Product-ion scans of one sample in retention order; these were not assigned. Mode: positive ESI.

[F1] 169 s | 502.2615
<mz>84.032 116.030 120.040 129.064 155.084 229.131 240.112 263.120 369.181 387.194</mz>
<intensity>33 50 63 100 42 59 82 39 40 62</intensity>

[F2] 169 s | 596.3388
<mz>70.014 120.040 127.047 136.039 155.048 173.062 244.107 272.140 341.169 351.192</mz>
<intensity>40 47 52 43 91 48 93 42 100 57</intensity>

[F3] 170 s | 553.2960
<mz>70.014 86.049 133.024 183.120 197.101 211.118 212.077 213.062 230.090 231.093</mz>
<intensity>7 8 6 4 5 7 5 14 100 13</intensity>

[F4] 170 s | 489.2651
<mz>70.013 116.030 136.039 183.120 211.119 233.106 234.109 261.104 279.116 376.176</mz>
<intensity>27 33 75 62 79 100 18 54 46 23</intensity>

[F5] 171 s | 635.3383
<mz>86.049 120.040 129.063 177.074 189.059 217.093 296.144 314.156 315.158 419.219</mz>
<intensity>7 12 6 6 7 37 6 100 18 7</intensity>

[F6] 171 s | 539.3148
<mz>70.013 86.049 127.048 155.048 183.119 211.118 215.114 272.143 330.187 427.248</mz>
<intensity>30 25 45 81 62 70 49 31 33 100</intensity>

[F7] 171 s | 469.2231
<mz>70.014 86.049 102.010 120.041 129.065 132.065 181.067 197.101 209.065 243.113</mz>
<intensity>47 47 37 55 43 33 100 94 61 50</intensity>

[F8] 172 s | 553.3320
<mz>183.120 211.118 212.077 229.131 230.134 309.130 325.173 343.185 440.243 553.333</mz>
<intensity>14 16 42 100 14 16 22 13 22 29</intensity>

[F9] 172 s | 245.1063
<mz>70.013 98.015 103.011 120.041 153.031 154.040 155.043 172.081 217.108 245.106</mz>
<intensity>13 6 5 48 11 100 5 14 7 8</intensity>

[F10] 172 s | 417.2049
<mz>70.013 86.048 116.029 120.040 127.048 128.050 155.048 156.050 245.106 302.133</mz>
<intensity>16 7 16 22 99 6 100 8 7 8</intensity>

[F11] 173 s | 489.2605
<mz>136.039 159.059 183.120 188.042 201.075 211.118 233.105 245.107 246.110 247.085</mz>
<intensity>17 14 15 24 24 17 20 100 15 15</intensity>

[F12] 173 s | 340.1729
<mz>70.013 83.996 86.049 110.029 116.030 132.064 175.091 183.083 197.101 229.131</mz>
<intensity>47 44 100 19 87 29 19 88 66 90</intensity>

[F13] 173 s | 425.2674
<mz>70.013 116.029 120.040 136.038 169.102 183.119 197.101 211.118 215.113 310.198</mz>
<intensity>48 39 48 19 100 79 66 87 18 22</intensity>

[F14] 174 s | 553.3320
<mz>183.120 211.118 212.077 229.131 230.134 309.130 325.172 343.184 440.244 553.332</mz>
<intensity>14 16 41 100 12 16 21 12 21 25</intensity>

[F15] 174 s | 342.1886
<mz>70.013 72.029 83.996 86.048 116.030 132.064 138.054 183.083 229.132 319.082</mz>
<intensity>17 23 24 58 13 30 16 100 35 18</intensity>

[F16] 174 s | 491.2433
<mz>70.013 120.040 188.041 199.080 201.075 217.108 227.079 229.095 245.106 344.168</mz>
<intensity>33 62 36 64 36 46 69 49 100 76</intensity>

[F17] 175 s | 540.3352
<mz>70.013 86.049 155.047 183.119 211.118 217.094 330.187 427.248 428.250 540.336</mz>
<intensity>17 21 20 64 68 14 29 100 25 14</intensity>

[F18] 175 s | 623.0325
<mz>393.960 413.968 415.965 455.980 475.987 477.984 540.003 541.005 558.014 623.032</mz>
<intensity>13 10 9 12 15 29 80 8 25 100</intensity>

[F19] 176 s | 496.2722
<mz>70.013 183.047 183.120 184.124 211.118 238.096 266.094 267.096 351.190 352.194</mz>
<intensity>35 20 98 14 12 16 100 16 87 21</intensity>

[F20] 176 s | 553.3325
<mz>183.120 211.118 212.078 229.131 230.134 309.131 325.172 343.185 440.244 553.332</mz>
<intensity>16 18 43 100 14 14 20 12 18 24</intensity>

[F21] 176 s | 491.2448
<mz>70.013 120.041 188.042 199.080 201.076 217.108 227.079 245.107 246.110 344.169</mz>
<intensity>4 12 4 3 4 6 4 100 17 4</intensity>

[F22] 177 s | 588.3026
<mz>132.064 169.102 183.084 197.101 263.119 301.069 319.082 326.157 343.085 361.095</mz>
<intensity>30 86 26 63 82 38 100 44 41 60</intensity>

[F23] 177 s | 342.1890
<mz>86.048 98.930 183.084 185.041 229.133 283.057 301.069 302.071 319.083 320.084</mz>
<intensity>16 8 22 7 9 17 48 8 100 12</intensity>

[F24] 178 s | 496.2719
<mz>70.013 120.040 183.047 183.120 184.125 211.119 266.095 267.097 351.190 352.194</mz>
<intensity>40 16 27 100 15 15 97 16 79 18</intensity>

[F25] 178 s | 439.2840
<mz>70.013 86.049 98.015 126.016 183.120 211.119 229.131 230.134 326.193 327.195</mz>
<intensity>20 14 8 9 20 13 100 13 66 14</intensity>

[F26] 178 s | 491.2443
<mz>70.013 120.041 154.040 199.080 217.108 227.080 229.095 245.107 246.110 344.170</mz>
<intensity>4 16 3 6 8 5 4 100 16 5</intensity>

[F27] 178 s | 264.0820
<mz>91.009 120.041 138.021 154.041 160.021 169.025 199.037 217.107 245.105 264.082</mz>
<intensity>65 100 58 34 66 88 45 40 79 85</intensity>

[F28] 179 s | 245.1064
<mz>70.013 98.015 103.011 120.041 153.032 154.040 155.043 172.081 217.109 245.107</mz>
<intensity>16 24 10 90 13 100 7 14 8 9</intensity>

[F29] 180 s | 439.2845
<mz>70.013 86.049 126.016 183.120 211.117 213.098 229.131 230.135 326.194 327.197</mz>
<intensity>17 15 9 30 23 10 100 12 61 16</intensity>

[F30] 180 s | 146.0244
<mz>88.991 90.001 91.008 92.011 117.016 118.024 119.027 128.010 144.008 146.026</mz>
<intensity>5 6 100 4 82 61 12 12 4 9</intensity>

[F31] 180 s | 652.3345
<mz>136.038 183.120 211.118 233.106 279.115 280.119 314.157 374.195 442.190 652.336</mz>
<intensity>21 26 36 14 100 11 14 11 15 25</intensity>

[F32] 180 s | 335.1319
<mz>84.033 100.998 110.029 120.041 127.018 130.048 149.025 161.012 170.998 189.012</mz>
<intensity>67 24 27 46 35 30 39 92 32 100</intensity>

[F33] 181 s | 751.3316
<mz>201.096 229.094 263.117 312.140 324.177 330.153 428.136 429.228 527.180 653.350</mz>
<intensity>44 35 23 100 27 44 26 27 24 52</intensity>

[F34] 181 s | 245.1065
<mz>70.013 86.048 98.015 103.010 120.041 153.032 154.040 155.042 172.081 245.108</mz>
<intensity>18 14 32 10 97 13 100 7 12 11</intensity>

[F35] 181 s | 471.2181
<mz>70.013 86.048 116.029 120.040 121.044 181.067 182.071 209.066 263.119 282.106</mz>
<intensity>16 7 64 100 10 47 6 25 27 6</intensity>

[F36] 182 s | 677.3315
<mz>120.040 155.048 173.061 233.105 261.103 270.125 271.128 408.183 417.205 677.332</mz>
<intensity>11 13 26 17 23 100 13 12 12 45</intensity>

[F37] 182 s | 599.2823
<mz>70.013 86.049 120.040 130.027 155.047 211.120 229.131 244.107 245.093 341.170</mz>
<intensity>25 23 30 20 19 21 26 84 52 100</intensity>

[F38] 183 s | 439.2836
<mz>70.013 86.049 116.030 183.120 184.123 211.118 212.122 229.131 324.214 326.193</mz>
<intensity>17 18 33 100 13 91 12 26 10 12</intensity>

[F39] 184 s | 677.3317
<mz>120.041 155.048 173.061 233.105 261.103 270.125 271.129 408.184 417.205 677.332</mz>
<intensity>12 13 25 19 25 100 15 12 14 44</intensity>

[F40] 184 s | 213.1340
<mz>72.029 84.033 86.049 100.032 112.992 114.050 140.107 141.111 168.107 185.134</mz>
<intensity>41 22 19 19 15 21 100 11 22 12</intensity>

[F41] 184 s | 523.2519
<mz>70.013 116.030 120.040 136.038 217.109 233.105 245.107 261.103 263.119 360.178</mz>
<intensity>27 44 66 99 100 74 63 76 43 24</intensity>

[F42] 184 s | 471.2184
<mz>70.013 86.048 116.029 120.040 129.064 181.068 201.096 209.066 229.096 263.120</mz>
<intensity>34 29 54 100 16 45 13 27 14 38</intensity>

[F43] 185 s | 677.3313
<mz>136.038 155.048 173.061 233.106 261.103 270.126 271.129 408.183 417.205 677.333</mz>
<intensity>11 14 27 19 28 100 13 11 13 42</intensity>

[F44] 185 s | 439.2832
<mz>70.013 86.049 116.030 183.120 184.123 211.119 212.121 229.131 324.214 326.193</mz>
<intensity>21 16 29 100 13 80 11 36 10 13</intensity>

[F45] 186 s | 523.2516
<mz>70.013 116.030 120.041 136.038 217.108 233.105 245.106 261.104 263.118 408.184</mz>
<intensity>31 41 65 91 100 65 71 79 44 24</intensity>

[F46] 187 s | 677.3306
<mz>120.040 136.039 155.048 173.061 233.105 261.103 270.126 271.129 417.204 677.331</mz>
<intensity>12 12 14 29 22 27 100 15 14 40</intensity>

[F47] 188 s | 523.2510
<mz>70.013 86.049 120.040 136.039 183.120 217.109 233.105 245.106 261.103 263.119</mz>
<intensity>46 36 86 94 52 100 83 65 63 59</intensity>

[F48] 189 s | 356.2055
<mz>83.996 86.048 87.053 120.041 129.027 130.029 132.064 169.100 197.101 198.105</mz>
<intensity>35 90 5 10 43 4 29 5 100 7</intensity>

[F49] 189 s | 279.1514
<mz>91.006 98.931 103.011 116.945 120.040 121.045 130.027 136.014 175.057 231.089</mz>
<intensity>4 4 13 3 100 10 3 3 4 12</intensity>

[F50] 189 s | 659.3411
<mz>120.041 141.066 169.065 199.081 227.078 229.095 344.169 345.171 491.243 659.344</mz>
<intensity>17 17 31 15 43 15 100 19 11 23</intensity>

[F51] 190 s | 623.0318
<mz>331.938 393.958 413.968 415.964 455.980 475.985 477.983 540.003 558.013 623.032</mz>
<intensity>9 15 11 14 15 19 30 84 31 100</intensity>

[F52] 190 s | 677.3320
<mz>120.042 136.038 155.047 189.058 217.108 244.108 245.110 261.105 270.126 677.335</mz>
<intensity>36 25 27 42 25 33 25 36 100 50</intensity>

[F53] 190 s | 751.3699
<mz>166.055 197.101 233.105 261.103 263.119 326.156 360.179 489.229 490.232 751.371</mz>
<intensity>27 29 45 54 85 60 33 100 29 81</intensity>

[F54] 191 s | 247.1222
<mz>72.029 84.992 103.010 105.026 112.993 120.040 121.045 156.056 174.097 175.099</mz>
<intensity>5 7 12 5 18 100 6 8 59 7</intensity>

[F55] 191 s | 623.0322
<mz>393.961 413.968 415.964 455.981 475.988 477.984 540.003 541.004 558.015 623.031</mz>
<intensity>11 9 9 13 15 26 74 9 23 100</intensity>

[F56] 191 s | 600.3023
<mz>70.013 120.040 183.120 211.118 229.129 233.106 257.107 261.103 279.116 322.160</mz>
<intensity>22 24 26 34 21 47 20 19 100 20</intensity>

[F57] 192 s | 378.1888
<mz>70.014 84.032 86.049 110.028 120.041 129.063 136.039 141.068 170.031 231.098</mz>
<intensity>24 32 32 47 100 36 20 27 18 32</intensity>

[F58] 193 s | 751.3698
<mz>136.038 169.102 229.131 261.103 263.119 326.156 360.181 489.230 490.233 751.371</mz>
<intensity>32 42 47 69 93 54 43 100 37 98</intensity>

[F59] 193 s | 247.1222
<mz>91.007 103.009 105.026 110.029 112.992 120.041 121.044 156.053 174.096 175.097</mz>
<intensity>10 15 13 10 15 100 11 10 79 11</intensity>

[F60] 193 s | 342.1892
<mz>84.033 86.049 104.990 113.065 141.066 163.043 169.065 170.028 185.042 211.082</mz>
<intensity>20 28 17 24 100 17 37 19 22 46</intensity>

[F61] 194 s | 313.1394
<mz>84.035 86.049 104.990 120.041 121.043 130.026 149.025 157.042 158.027 175.054</mz>
<intensity>7 10 37 100 10 10 76 9 14 9</intensity>

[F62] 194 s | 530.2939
<mz>70.013 120.041 127.048 155.048 156.051 217.108 229.131 230.134 284.121 302.134</mz>
<intensity>11 8 36 55 5 4 100 15 7 5</intensity>

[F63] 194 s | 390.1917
<mz>83.996 86.048 120.041 121.044 129.028 136.038 148.989 166.055 197.102 231.090</mz>
<intensity>8 21 100 7 14 21 8 24 26 7</intensity>

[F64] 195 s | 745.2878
<mz>120.040 235.085 245.070 292.110 302.097 371.124 417.132 518.201 536.211 564.209</mz>
<intensity>99 98 100 19 71 38 49 19 43 22</intensity>

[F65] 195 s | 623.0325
<mz>393.961 413.966 415.963 455.980 475.987 477.984 540.003 541.006 558.013 623.032</mz>
<intensity>14 10 8 12 16 31 74 9 26 100</intensity>

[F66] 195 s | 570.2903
<mz>70.013 126.016 183.082 225.099 247.091 263.119 264.122 308.145 360.180 361.183</mz>
<intensity>11 4 5 4 5 85 17 5 100 24</intensity>

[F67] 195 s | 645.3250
<mz>70.013 86.048 120.040 217.109 229.132 252.078 263.122 270.089 389.174 417.168</mz>
<intensity>9 12 9 32 100 11 18 17 33 12</intensity>

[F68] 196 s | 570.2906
<mz>70.013 126.015 183.083 195.085 225.099 263.119 264.122 308.144 360.180 361.182</mz>
<intensity>9 5 5 4 5 88 13 6 100 23</intensity>

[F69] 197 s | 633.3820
<mz>86.048 187.115 217.108 245.107 245.164 258.088 326.192 371.181 372.144 633.383</mz>
<intensity>44 50 100 60 45 53 44 68 68 72</intensity>

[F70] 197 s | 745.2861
<mz>120.041 235.084 245.070 292.111 302.097 371.123 417.132 518.199 536.211 537.215</mz>
<intensity>78 83 100 22 58 33 55 17 50 17</intensity>

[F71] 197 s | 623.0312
<mz>393.958 413.968 415.962 455.981 475.988 477.982 540.003 541.007 558.015 623.032</mz>
<intensity>14 9 12 14 17 28 73 9 27 100</intensity>

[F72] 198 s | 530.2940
<mz>70.013 86.049 120.040 127.048 155.047 156.052 229.131 230.136 284.122 302.133</mz>
<intensity>12 5 10 38 52 6 100 12 7 7</intensity>

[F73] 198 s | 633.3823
<mz>86.048 187.115 201.095 217.108 245.107 326.193 360.179 371.182 372.144 633.381</mz>
<intensity>28 27 24 100 44 45 28 29 55 39</intensity>

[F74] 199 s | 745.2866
<mz>120.040 235.085 245.071 292.111 302.097 371.122 417.132 418.132 536.210 537.214</mz>
<intensity>88 81 100 16 52 22 50 16 43 15</intensity>

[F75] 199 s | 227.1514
<mz>86.048 98.052 114.049 130.027 154.125 155.127 182.125 185.041 199.154 227.151</mz>
<intensity>86 10 25 11 100 14 16 7 12 6</intensity>

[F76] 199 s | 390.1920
<mz>70.013 86.049 110.028 120.041 121.045 130.026 136.037 148.989 186.063 231.087</mz>
<intensity>16 18 14 100 10 9 31 22 13 9</intensity>

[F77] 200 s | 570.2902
<mz>70.013 126.016 183.083 229.131 263.119 264.121 308.144 360.180 361.183 459.215</mz>
<intensity>16 6 7 8 100 15 7 95 22 10</intensity>

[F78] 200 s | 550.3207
<mz>70.013 126.016 195.085 197.101 229.131 230.134 239.115 322.161 326.194 327.196</mz>
<intensity>13 4 5 8 100 14 5 8 96 20</intensity>

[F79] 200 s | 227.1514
<mz>71.994 86.049 114.049 154.125 181.043 182.053 182.125 199.152 214.033 227.151</mz>
<intensity>14 73 33 100 12 15 50 12 13 10</intensity>

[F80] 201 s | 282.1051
<mz>70.013 110.029 130.025 136.036 157.042 167.028 185.042 186.046 254.111 282.105</mz>
<intensity>11 16 30 8 100 8 60 7 15 30</intensity>

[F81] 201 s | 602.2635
<mz>70.013 116.029 167.050 217.109 218.112 245.106 263.120 340.120 341.124 360.181</mz>
<intensity>14 17 13 100 13 34 12 33 8 16</intensity>

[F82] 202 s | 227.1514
<mz>71.992 86.049 98.051 114.050 154.125 181.048 182.054 182.126 214.030 225.115</mz>
<intensity>25 77 21 79 100 13 55 44 87 20</intensity>

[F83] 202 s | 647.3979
<mz>86.048 187.115 215.113 245.163 272.106 284.142 302.156 385.199 516.298 647.399</mz>
<intensity>51 73 91 54 51 82 31 49 30 100</intensity>

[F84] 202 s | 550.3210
<mz>70.013 183.119 197.100 211.119 229.131 230.135 239.115 322.160 326.193 327.196</mz>
<intensity>11 15 8 7 93 12 7 23 100 20</intensity>

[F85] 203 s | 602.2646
<mz>70.013 116.029 167.049 217.108 218.112 245.107 247.089 263.117 340.120 360.178</mz>
<intensity>18 16 18 100 16 38 14 16 29 15</intensity>

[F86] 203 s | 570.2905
<mz>70.013 229.131 263.120 326.194 360.180 361.181 362.156 429.240 459.216 475.245</mz>
<intensity>36 49 100 41 74 31 27 38 84 54</intensity>

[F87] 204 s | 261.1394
<mz>86.048 98.931 103.010 105.026 112.993 114.049 116.945 120.041 121.043 188.115</mz>
<intensity>7 10 10 7 11 6 8 100 9 25</intensity>

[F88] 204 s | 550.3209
<mz>70.013 116.030 183.120 197.102 211.118 229.131 230.134 322.161 323.165 326.193</mz>
<intensity>18 13 71 12 57 100 11 44 10 27</intensity>

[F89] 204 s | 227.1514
<mz>86.049 98.051 114.049 154.027 154.125 182.053 182.123 214.032 225.111 227.153</mz>
<intensity>65 13 24 13 39 59 29 100 13 10</intensity>

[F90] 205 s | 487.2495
<mz>86.049 116.029 120.040 132.042 169.102 197.101 229.130 231.091 261.141 263.118</mz>
<intensity>100 96 88 23 23 30 58 39 29 49</intensity>

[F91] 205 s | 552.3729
<mz>70.013 86.049 183.120 211.118 212.121 229.131 230.134 324.214 342.225 552.374</mz>
<intensity>10 7 38 51 6 100 14 9 5 11</intensity>

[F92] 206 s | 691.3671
<mz>201.096 229.095 229.131 235.084 298.122 316.135 445.201 463.212 548.305 576.302</mz>
<intensity>70 63 41 38 100 74 47 40 41 45</intensity>

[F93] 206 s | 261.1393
<mz>98.931 103.010 105.027 112.994 114.050 116.945 120.040 121.044 134.959 188.114</mz>
<intensity>20 13 8 7 7 13 100 6 9 23</intensity>

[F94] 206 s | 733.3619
<mz>116.029 136.039 217.108 218.110 245.107 246.111 263.119 360.180 374.159 471.218</mz>
<intensity>17 37 100 17 71 13 19 51 15 20</intensity>

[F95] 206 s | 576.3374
<mz>86.049 120.041 201.094 229.132 330.167 331.170 348.179 461.268 462.268 574.356</mz>
<intensity>18 84 20 22 52 14 30 35 13 100</intensity>

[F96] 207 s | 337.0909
<mz>86.049 110.030 120.040 129.068 130.027 131.030 147.075 175.057 244.146 337.092</mz>
<intensity>9 40 21 8 100 49 11 13 16 15</intensity>

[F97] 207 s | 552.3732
<mz>70.013 86.049 183.120 184.122 211.118 212.122 229.131 230.134 324.214 552.374</mz>
<intensity>11 6 37 5 49 7 100 13 9 10</intensity>

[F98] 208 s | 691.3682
<mz>201.096 229.095 229.132 235.085 298.123 316.136 445.200 463.214 548.308 576.302</mz>
<intensity>56 61 36 31 100 78 39 36 35 44</intensity>

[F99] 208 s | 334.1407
<mz>104.990 105.992 110.030 120.041 130.027 131.028 149.024 150.028 170.029 292.970</mz>
<intensity>27 3 4 5 100 12 89 11 3 3</intensity>

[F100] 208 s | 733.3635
<mz>70.013 136.039 183.122 217.108 229.129 245.106 263.120 326.194 360.181 471.223</mz>
<intensity>22 62 17 100 28 76 27 18 55 19</intensity>

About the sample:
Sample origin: Photobacterium galatheae
Instrument: impact HD
Study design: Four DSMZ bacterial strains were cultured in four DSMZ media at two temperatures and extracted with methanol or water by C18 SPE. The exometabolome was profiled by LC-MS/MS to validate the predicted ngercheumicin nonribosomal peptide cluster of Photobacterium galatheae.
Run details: strain: DSM 100496; setting: growth temperature 28 C; extract: methanol; medium: DSMZ medium 1
Title: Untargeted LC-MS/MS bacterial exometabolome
